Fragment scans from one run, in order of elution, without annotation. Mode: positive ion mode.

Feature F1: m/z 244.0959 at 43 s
244.0932(999)
232.9985(89)
232.0508(67)
215.1423(92)
206.0718(67)
197.1275(178)
197.0801(67)
188.0710(86)
165.0530(78)
157.0807(67)
151.1279(67)
139.0274(73)
136.0846(143)
134.0871(81)
132.0964(111)
129.0977(78)
123.1072(65)
123.0501(100)
121.0639(78)
110.0726(70)
109.0987(70)
108.0428(67)
99.1007(76)
99.0418(76)
86.0979(113)
84.0815(132)
84.0380(130)
77.0391(103)

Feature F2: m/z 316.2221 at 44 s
316.2187(999)
298.1640(216)
266.1604(150)
254.1441(160)
251.1056(197)
245.1185(164)
203.1421(188)
203.0491(244)
189.0595(174)
187.0707(338)
184.1018(183)
172.0996(244)
158.0953(258)
149.0573(197)
144.0850(155)
136.0767(202)
129.1068(263)
128.1072(431)
126.0647(145)
119.0515(136)
115.0533(169)
99.0568(150)
87.0552(380)
86.0953(295)
84.0810(338)
84.0398(192)
83.0695(206)
81.0329(136)

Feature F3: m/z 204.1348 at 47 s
186.1193(55)
184.9692(117)
182.1307(86)
172.0900(55)
167.9810(90)
167.0739(65)
162.0880(76)
147.1082(131)
140.9972(65)
134.9947(110)
134.0844(131)
131.0385(96)
130.0853(169)
121.0826(72)
120.0792(999)
109.0660(86)
86.0998(217)
84.0783(86)

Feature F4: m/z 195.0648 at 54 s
195.0673(999)
178.0600(84)
177.0471(51)
176.9851(102)
172.1459(84)
158.1050(93)
157.1058(98)
153.1001(205)
151.0905(112)
150.0950(112)
150.0554(135)
149.1083(121)
149.0670(200)
141.1053(153)
139.0623(112)
137.0558(130)
135.0036(65)
125.0620(65)
121.0285(112)
112.0763(107)
111.0537(102)
103.0522(116)
100.0748(84)
86.0965(302)
82.0736(107)

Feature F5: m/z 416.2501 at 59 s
416.2462(220)
414.2742(73)
414.1728(71)
414.1341(68)
400.2250(93)
399.2170(79)
383.2090(66)
371.1986(79)
299.1372(70)
288.1831(105)
287.1315(66)
284.1977(409)
275.0720(57)
247.1592(128)
246.1452(999)
239.1757(70)
234.0772(86)
229.1200(110)
218.0861(60)
213.1626(59)
201.1238(70)
171.1142(416)
158.0811(55)
149.0712(64)
143.1210(286)
133.0597(185)
109.0294(64)
86.0973(592)

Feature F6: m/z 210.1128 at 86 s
193.1388(306)
165.1056(326)
156.0292(652)
149.0517(551)
137.0376(652)
134.0849(510)
132.0355(469)
96.0418(999)

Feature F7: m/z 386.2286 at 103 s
386.2276(999)
377.7235(90)
342.2335(110)
340.2287(116)
322.1156(78)
319.1235(81)
308.1172(61)
295.0581(64)
287.1330(105)
252.1123(67)
234.1498(70)
225.0221(67)
209.1286(78)
202.0523(93)
191.0852(64)
175.0854(151)
175.0287(64)
162.0581(151)
156.0772(229)
151.1284(70)
143.1194(75)
138.0846(67)
137.0637(67)
127.0755(107)
125.9983(64)
111.0745(67)
110.0708(558)
97.0700(67)

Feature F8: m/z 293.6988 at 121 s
293.7005(237)
292.1974(142)
292.1243(221)
249.1595(186)
242.1687(194)
242.1476(340)
233.0875(107)
228.1314(138)
214.0130(118)
209.1041(122)
194.1188(118)
183.1490(115)
171.1454(146)
167.0716(122)
160.0586(107)
155.1108(154)
147.1123(249)
146.0339(158)
138.0889(217)
136.0753(430)
131.1197(265)
130.0819(292)
129.1036(197)
110.0668(209)
109.0574(99)
98.9751(99)
86.0973(999)
84.0487(150)

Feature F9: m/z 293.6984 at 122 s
293.6957(313)
292.1658(513)
292.1155(526)
285.1841(293)
285.0877(226)
275.1013(246)
274.1144(300)
272.1650(220)
272.1013(213)
250.1257(293)
248.0840(273)
246.1821(493)
243.1183(226)
243.0599(213)
242.1465(220)
227.1470(340)
225.1280(220)
224.0838(220)
211.1147(240)
201.1156(266)
200.1398(486)
137.0780(306)
131.1166(533)
129.1010(633)
87.0979(226)
86.0944(999)
84.0781(286)
84.0457(380)

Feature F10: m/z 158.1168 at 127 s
158.1148(999)
125.0003(81)
117.9521(57)
112.1100(76)
95.0865(162)
91.9499(81)
86.0941(100)

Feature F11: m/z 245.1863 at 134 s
238.1379(646)
228.1039(411)
226.1499(490)
226.1197(548)
201.1297(548)
199.1156(451)
198.1060(548)
193.0662(588)
184.0773(705)
181.1316(509)
175.1190(490)
149.0586(509)
147.0666(470)
132.1012(744)
131.0486(882)
130.0833(470)
120.0811(411)
116.9807(529)
115.0435(431)
110.0710(823)
106.0587(509)
105.0687(470)
103.0560(999)
101.0713(470)
96.0516(862)
86.0957(862)
85.0813(470)
84.0825(666)

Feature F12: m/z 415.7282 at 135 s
414.1908(59)
413.2159(53)
413.1681(72)
401.2257(76)
400.2275(379)
388.8689(35)
383.2031(56)
332.1819(42)
331.6788(193)
331.1791(324)
330.6762(999)
300.1511(37)
287.0987(34)
261.1217(119)
234.1345(33)
233.1273(246)
229.1151(80)
211.1154(36)
201.1231(36)
189.1195(41)
187.1422(45)
175.1152(65)
171.1115(139)
152.0777(32)
143.1164(200)
136.0742(86)
115.0881(46)
86.0961(119)

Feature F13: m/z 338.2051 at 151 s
338.2077(999)
336.1385(185)
321.1926(245)
320.1911(409)
224.1068(241)
213.1243(254)
211.1356(202)
211.1135(198)
197.0887(190)
196.0959(491)
181.0986(340)
180.1048(194)
176.1284(190)
175.1207(366)
168.0996(306)
163.0841(237)
146.0640(185)
134.0924(340)
132.0725(207)
126.0878(258)
126.0721(211)
120.0775(185)
116.0705(297)
105.0705(237)
102.0544(211)
86.0966(577)
84.0805(228)
83.0850(177)

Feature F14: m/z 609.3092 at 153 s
609.3085(999)
607.3094(60)
606.2958(47)
606.2019(39)
344.1435(43)
340.6777(32)
320.1032(35)
296.0805(33)
292.1182(33)
292.0931(35)
288.1451(32)
287.0693(37)
272.0958(37)
221.0722(37)
213.1243(47)
189.1115(36)
189.0808(36)
182.0811(45)
174.0774(45)
173.0875(35)
136.0746(48)
130.0637(39)
120.0801(101)
116.0735(35)
110.0705(41)
103.0532(39)
86.0959(68)
84.0799(52)

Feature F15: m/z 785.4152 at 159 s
785.4135(999)
783.3585(30)
783.2831(24)
782.3193(21)
763.3604(23)
700.3152(21)
530.2863(21)
466.1703(21)
459.2054(32)
326.1796(21)
310.1418(22)
306.1889(40)
305.1863(105)
274.1115(21)
269.1062(19)
213.0860(40)
203.0844(23)
181.1043(34)
180.1015(284)
173.1046(27)
168.1046(21)
138.0909(35)
136.0746(19)
130.0877(29)
120.0816(39)
120.0532(19)
116.0690(39)
89.0623(32)

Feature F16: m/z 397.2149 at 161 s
395.2894(45)
395.1678(52)
381.1140(52)
333.0864(43)
299.1780(41)
273.1352(107)
272.1292(999)
271.1194(54)
245.0471(51)
235.1130(50)
231.0791(49)
226.1221(47)
219.1218(42)
213.1080(42)
212.1063(99)
200.1079(44)
198.0858(95)
197.0845(49)
196.1103(48)
196.0754(57)
185.0632(46)
183.0711(41)
182.1247(63)
181.0964(41)
166.0726(42)
165.0713(41)
126.0916(104)
86.0931(57)

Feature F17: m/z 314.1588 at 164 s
307.1457(101)
298.1538(121)
298.0885(118)
297.1552(101)
297.0714(149)
296.1457(104)
295.0994(144)
288.0660(138)
258.0751(115)
257.0812(205)
256.0711(788)
255.0941(101)
255.0638(180)
236.1206(228)
230.0850(98)
227.0678(144)
213.0581(160)
195.0813(96)
180.1051(124)
177.0515(220)
165.0695(118)
153.0659(135)
133.0617(208)
127.0936(152)
126.0905(999)
105.0682(129)
84.0818(160)
83.0866(141)

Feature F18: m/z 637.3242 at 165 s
637.3232(999)
512.2371(43)
504.2428(29)
470.2602(36)
469.2565(86)
346.1836(20)
345.1769(70)
344.1720(456)
343.1656(307)
329.1494(23)
299.1724(22)
286.1602(20)
285.1592(37)
284.1516(27)
283.1443(23)
271.1442(64)
270.1345(38)
269.1280(78)
239.1545(21)
223.1233(21)
211.1234(52)
209.1070(31)
197.1081(25)
180.1019(27)
166.0873(20)
164.0717(20)
136.0765(20)
120.0795(33)

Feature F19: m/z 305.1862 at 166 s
305.1873(580)
303.1703(38)
303.1178(25)
290.1408(116)
289.1561(301)
287.1732(28)
287.1302(28)
286.1927(34)
285.1821(65)
272.1299(44)
262.1476(53)
246.1692(31)
245.1651(220)
202.1199(25)
194.0801(27)
181.1055(95)
180.1018(999)
168.1011(83)
167.0857(53)
166.0850(268)
164.0693(40)
138.0902(85)
124.0765(82)
122.0553(25)
121.0884(34)
120.0792(50)
108.0465(29)
95.0857(38)

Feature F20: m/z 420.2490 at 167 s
420.2506(667)
418.2560(202)
418.2254(138)
400.1441(153)
376.2617(153)
373.1383(148)
359.2336(397)
295.1679(231)
295.1389(148)
293.1880(166)
281.0647(145)
258.1163(210)
254.1417(218)
253.1314(999)
234.1453(187)
230.1378(122)
225.1377(215)
184.0766(119)
181.0755(171)
180.0725(122)
174.1285(555)
165.0180(135)
146.0897(153)
137.0612(112)
130.0622(130)
128.0719(150)
126.0919(195)
81.0327(127)

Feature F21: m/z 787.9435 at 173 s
787.9354(626)
786.4224(197)
786.2365(205)
784.3865(217)
681.3802(221)
680.8866(479)
593.3416(307)
490.2507(258)
469.2552(221)
468.2544(348)
422.1609(192)
384.2074(217)
346.1290(217)
344.1667(307)
294.1302(291)
269.1158(213)
257.1270(209)
229.1558(999)
215.1409(250)
205.0902(233)
202.1170(250)
189.0787(209)
187.1442(758)
187.1123(205)
183.0861(233)
180.1044(442)
178.0656(213)
102.0541(217)

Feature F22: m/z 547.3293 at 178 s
547.3270(999)
545.3193(181)
423.2435(92)
422.2437(95)
299.1721(129)
298.1688(559)
297.1584(316)
283.1433(48)
273.1567(45)
272.1538(293)
271.1459(149)
239.1506(100)
238.1413(99)
237.1337(116)
227.1173(46)
225.1385(138)
224.1305(40)
223.1224(131)
222.1134(59)
213.1365(117)
210.1116(113)
209.1075(102)
207.1230(40)
199.1197(52)
198.1143(98)
197.1054(42)
195.0835(39)
83.0867(63)

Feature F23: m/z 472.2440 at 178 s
472.2443(999)
470.3193(129)
470.1905(134)
393.1321(106)
347.1635(206)
346.1425(131)
345.1450(252)
304.1467(108)
302.1434(108)
293.1780(123)
287.1381(315)
286.1311(140)
271.1033(113)
270.1102(134)
235.1124(121)
227.1230(119)
224.1065(111)
195.0977(117)
194.0858(111)
191.0942(125)
184.1037(121)
180.1062(134)
179.1171(144)
168.0975(125)
166.0842(134)
153.0808(134)
145.1018(106)
126.0897(204)

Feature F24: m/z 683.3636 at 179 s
681.3477(182)
470.2741(184)
436.7070(123)
391.1882(801)
350.2212(245)
349.2153(882)
346.1844(130)
345.1802(404)
344.1664(110)
297.1341(119)
293.1641(108)
238.1142(103)
224.1279(662)
222.1130(543)
211.1209(144)
206.1177(999)
181.0992(108)
180.1007(505)
166.0821(260)
164.1073(575)
148.0751(112)
147.1084(119)
146.0971(103)
126.0933(231)
122.0997(103)
121.0887(101)
97.0690(108)
84.0462(139)

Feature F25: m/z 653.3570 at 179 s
650.2460(201)
636.3531(525)
635.3396(515)
496.2377(343)
377.1672(317)
365.2060(224)
354.1345(201)
349.2128(537)
346.1865(265)
345.1846(999)
303.1665(257)
303.1510(224)
290.1566(298)
289.1581(350)
238.1063(313)
224.1275(414)
222.1117(477)
212.0930(227)
208.0948(283)
206.1210(354)
204.0654(201)
190.0800(220)
180.1012(608)
178.0830(317)
166.0809(205)
148.0796(242)
126.0928(261)
122.0937(201)

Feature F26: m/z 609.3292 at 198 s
609.3342(716)
528.7734(135)
486.2580(609)
485.2521(267)
484.2449(906)
468.2508(132)
424.2301(135)
347.1524(140)
343.1642(505)
332.1664(230)
331.1642(999)
317.1482(679)
301.1574(154)
299.1512(188)
283.1487(129)
271.1450(351)
225.1370(177)
214.1198(180)
213.1061(171)
212.1230(146)
211.1263(140)
196.0935(233)
180.1032(418)
180.0766(143)
168.1006(185)
162.1101(160)
152.0703(132)
150.0887(149)

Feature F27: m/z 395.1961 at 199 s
395.1983(576)
389.1437(95)
378.2533(109)
358.2090(105)
347.2002(112)
302.6748(83)
290.1588(253)
289.1532(999)
273.1264(90)
265.2059(92)
263.0824(92)
260.1128(90)
243.0844(109)
230.1390(139)
229.1326(783)
221.1566(83)
213.0985(158)
201.1312(177)
198.0891(80)
187.0842(97)
184.1146(80)
183.1140(83)
181.1309(107)
169.0973(83)
152.0676(102)
117.0711(80)
116.9896(85)
107.0489(569)

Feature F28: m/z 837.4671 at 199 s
833.4670(61)
805.7462(62)
546.2845(363)
545.2850(999)
528.2786(121)
527.2767(151)
485.2670(78)
421.2026(188)
420.2020(707)
418.2200(68)
403.1929(115)
402.1935(517)
399.1539(95)
384.1906(98)
361.1857(146)
360.1821(179)
342.1632(150)
324.1374(62)
314.1713(80)
303.1623(77)
292.1597(67)
283.1552(61)
257.1254(72)
233.1020(61)
211.1129(74)
189.0942(83)
180.1036(117)
86.0960(62)

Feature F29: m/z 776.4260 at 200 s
485.2448(199)
485.2134(77)
484.2451(732)
482.2395(47)
361.1680(103)
360.1576(122)
359.1613(999)
359.1193(56)
354.1290(47)
331.1675(217)
313.1576(60)
299.1395(87)
293.1912(55)
280.1264(41)
279.0703(46)
271.1425(177)
270.1326(49)
257.1249(59)
216.0504(46)
213.1227(63)
212.1393(48)
199.1219(48)
180.0999(54)
178.0855(50)
164.0708(58)
157.0882(64)
126.0891(101)
84.0882(64)

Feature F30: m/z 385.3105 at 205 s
385.3133(999)
369.2523(125)
364.1674(143)
325.1319(134)
323.2661(224)
295.1425(148)
255.2103(152)
253.1895(224)
241.1926(170)
241.0973(157)
227.1828(121)
202.1704(139)
197.1389(130)
194.1131(130)
173.1317(322)
168.0966(134)
159.1166(188)
152.0616(202)
148.1285(130)
135.1140(206)
129.0925(143)
129.0686(157)
121.1006(125)
107.0883(327)
105.0700(314)
99.0389(175)
85.0644(152)
79.0610(184)

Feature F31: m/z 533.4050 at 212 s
533.4040(999)
531.3116(82)
498.3673(62)
494.3397(47)
427.3018(55)
417.2295(60)
357.2976(50)
346.6669(47)
341.2840(53)
324.2836(63)
302.2182(52)
301.1551(50)
298.1063(50)
264.1299(53)
241.1053(47)
234.0204(53)
221.1276(75)
211.0232(52)
193.1388(50)
180.0984(62)
175.1239(147)
158.0933(99)
149.0754(63)
143.0909(63)
131.0839(52)
116.0708(66)
115.0556(60)
107.0845(46)

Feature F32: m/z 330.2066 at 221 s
330.2080(814)
328.3188(999)
293.2115(213)
280.1385(110)
277.1034(60)
237.1429(55)
233.0977(73)
215.0622(68)
209.1110(58)
207.2180(88)
189.0544(63)
188.1598(80)
186.2175(118)
182.1151(70)
167.1188(93)
159.0816(113)
137.0584(110)
131.0487(58)
124.1201(78)
123.0442(105)
112.0704(55)
109.0995(140)
107.0828(93)
97.0990(85)
97.0679(63)
84.0852(98)
83.0822(75)
81.0537(60)

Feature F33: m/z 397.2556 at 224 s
397.2540(999)
371.1693(106)
364.7324(97)
361.2347(135)
335.1575(100)
284.1744(93)
281.1404(90)
280.1383(84)
273.1537(84)
227.1297(81)
214.1204(103)
214.0842(77)
210.1368(90)
193.1247(106)
191.1059(77)
186.1397(116)
163.0723(77)
161.1084(81)
159.0809(103)
158.1086(87)
148.0873(97)
133.0991(171)
131.0848(90)
121.0990(106)
115.0542(168)
107.0384(81)
95.0871(87)
86.0968(81)

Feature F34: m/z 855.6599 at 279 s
586.4429(13)
585.4319(33)
584.4246(272)
583.4254(956)
581.3475(14)
580.3950(18)
353.2126(12)
348.2118(104)
347.2110(669)
334.2018(12)
331.2033(26)
330.2028(172)
329.1995(999)
317.2101(63)
315.1769(12)
315.1545(13)
313.1954(16)
312.1947(158)
311.1895(915)
296.2985(11)
294.1814(22)
293.1794(203)
293.1280(10)

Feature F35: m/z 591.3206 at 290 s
589.4340(83)
589.4035(94)
446.2526(88)
305.1842(166)
301.1561(482)
300.1387(224)
299.1379(999)
273.1585(115)
272.1511(115)
271.1376(122)
240.1152(87)
239.0847(77)
226.1055(75)
225.1017(179)
224.0910(85)
223.0883(98)
212.1312(83)
211.1236(94)
197.1049(87)
183.0875(70)
181.1081(85)
180.1021(572)
168.0793(81)
162.0960(75)
161.1320(75)
159.0915(75)
138.0920(71)
128.0167(70)

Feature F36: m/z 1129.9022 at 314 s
830.7896(68)
735.5897(154)
720.9219(96)
628.3459(76)
617.3193(76)
575.3981(119)
575.3447(71)
554.2515(73)
482.2394(81)
477.3557(71)
360.2962(197)
359.2937(999)
346.1191(111)
341.2845(99)
323.2781(129)
314.0305(94)
293.0866(66)
261.1430(78)
249.1715(76)
210.1631(66)
205.1637(71)
195.1389(197)
181.1158(73)
167.1015(99)
165.1449(71)
159.0939(89)
147.1369(89)
125.0917(81)

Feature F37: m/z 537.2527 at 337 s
537.2515(999)
519.2363(35)
479.2322(35)
478.2383(306)
477.2327(56)
464.2232(54)
463.2089(78)
445.3270(25)
433.2426(41)
420.2237(102)
419.2208(143)
418.2113(96)
417.2014(72)
406.2143(49)
405.2070(148)
404.1984(238)
403.1909(161)
402.1812(55)
390.1812(52)
389.1767(90)
388.1699(73)
387.1815(25)
387.1604(26)
375.1555(76)
374.1568(37)
373.1407(38)
347.1391(25)
173.0960(25)

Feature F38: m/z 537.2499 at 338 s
537.2515(999)
534.3802(45)
480.2383(31)
479.2405(55)
478.2352(250)
477.2357(31)
464.2222(30)
463.2131(86)
421.2351(37)
420.2289(87)
419.2240(151)
418.2152(97)
417.2071(75)
406.2347(28)
405.2013(108)
404.1945(208)
403.1917(230)
391.2028(33)
390.1817(45)
389.1736(93)
388.1637(54)
377.1920(29)
373.1332(37)
372.1485(28)
322.1308(30)
298.1101(29)
223.1671(33)
189.1111(32)

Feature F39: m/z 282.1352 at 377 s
282.1364(341)
264.1221(467)
259.1233(63)
253.1278(137)
252.1271(999)
250.1294(109)
247.8552(48)
247.2393(36)
245.1240(52)
244.1058(45)
243.1206(192)
242.1337(48)
241.1245(252)
229.1146(81)
225.0905(36)
223.1135(51)
222.1113(183)
215.1039(58)
209.1080(61)
209.0741(36)
194.0843(43)
192.0740(43)
191.0565(48)
179.0689(46)
172.0640(60)
167.1527(45)
135.0118(42)
110.9966(43)

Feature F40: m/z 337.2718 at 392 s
337.2706(999)
319.3080(49)
277.2070(44)
235.0682(61)
216.0456(72)
206.0552(56)
181.1015(85)
181.0189(49)
172.9743(64)
142.9804(67)
135.0843(87)
109.1042(61)

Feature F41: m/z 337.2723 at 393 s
337.2718(999)
335.2589(13)
318.1653(12)
317.1005(9)
316.7576(10)
302.3041(12)
297.2832(18)
291.2333(10)
275.1276(12)
267.0945(14)
266.1523(9)
251.1148(10)
249.1217(9)
233.0790(13)
231.0819(12)
217.0143(10)
213.1845(10)
210.9964(9)
210.1961(10)
189.0041(14)
164.1607(9)
137.0547(13)
135.1095(13)
123.1156(12)
116.9690(10)
111.0428(12)
107.0827(13)
99.0813(9)

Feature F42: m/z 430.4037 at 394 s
430.4034(999)
428.3726(30)
428.2564(34)
422.7752(49)
415.3227(38)
413.3389(40)
398.9515(44)
393.2814(28)
371.2587(49)
343.1999(30)
338.2102(40)
331.2691(28)
311.2883(47)
299.2746(53)
279.2129(44)
277.9711(51)
265.1770(32)
231.1241(30)
223.2021(36)
191.1111(44)
165.0498(34)
157.1086(49)
150.0837(28)
137.0552(59)
132.0805(42)
125.0928(95)
107.0858(42)
105.0041(36)

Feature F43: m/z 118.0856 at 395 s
118.0834(999)
94.9424(59)
76.9331(114)

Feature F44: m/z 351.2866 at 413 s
351.2886(999)
347.1850(107)
295.1543(59)
287.2003(89)
265.1336(55)
264.7877(59)
237.1071(70)
223.1257(67)
181.1249(48)
165.0461(48)
125.0568(92)
123.0768(74)
123.0430(78)

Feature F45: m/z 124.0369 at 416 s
124.0866(999)
124.0606(135)
124.0414(121)
123.8740(53)
123.0807(97)
123.0559(125)

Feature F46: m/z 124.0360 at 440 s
124.0364(999)
121.0085(290)

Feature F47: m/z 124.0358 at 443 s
124.0365(999)
107.0632(269)

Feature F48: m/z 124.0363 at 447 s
124.0878(999)
124.0345(187)
124.0188(106)
123.0885(84)

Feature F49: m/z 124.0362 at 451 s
124.0331(999)
89.0005(699)
84.0448(674)

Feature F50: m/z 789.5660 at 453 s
789.5664(999)
787.5629(14)
787.3771(11)
785.5566(11)
771.5796(11)
768.5902(18)
751.6188(11)
715.5579(12)
473.1666(15)
449.2460(13)
434.2942(26)
433.3023(16)
416.2837(78)
415.3431(13)
415.2827(314)
399.2725(11)
398.2762(51)
397.2705(197)
358.2855(88)
357.2802(57)
340.2811(16)
229.1985(14)
215.1459(15)
197.0761(11)
195.1336(13)
187.1474(11)
162.1330(13)
149.1316(11)

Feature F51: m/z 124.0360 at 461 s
124.0356(999)
83.0531(222)

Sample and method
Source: Homo sapiens
Acquired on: maXis
This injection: clinical group: healthy; method: reverse phase C18, ESI positive, maXis II; extract: methanol-water (1:1); material: feces
Study: twin study
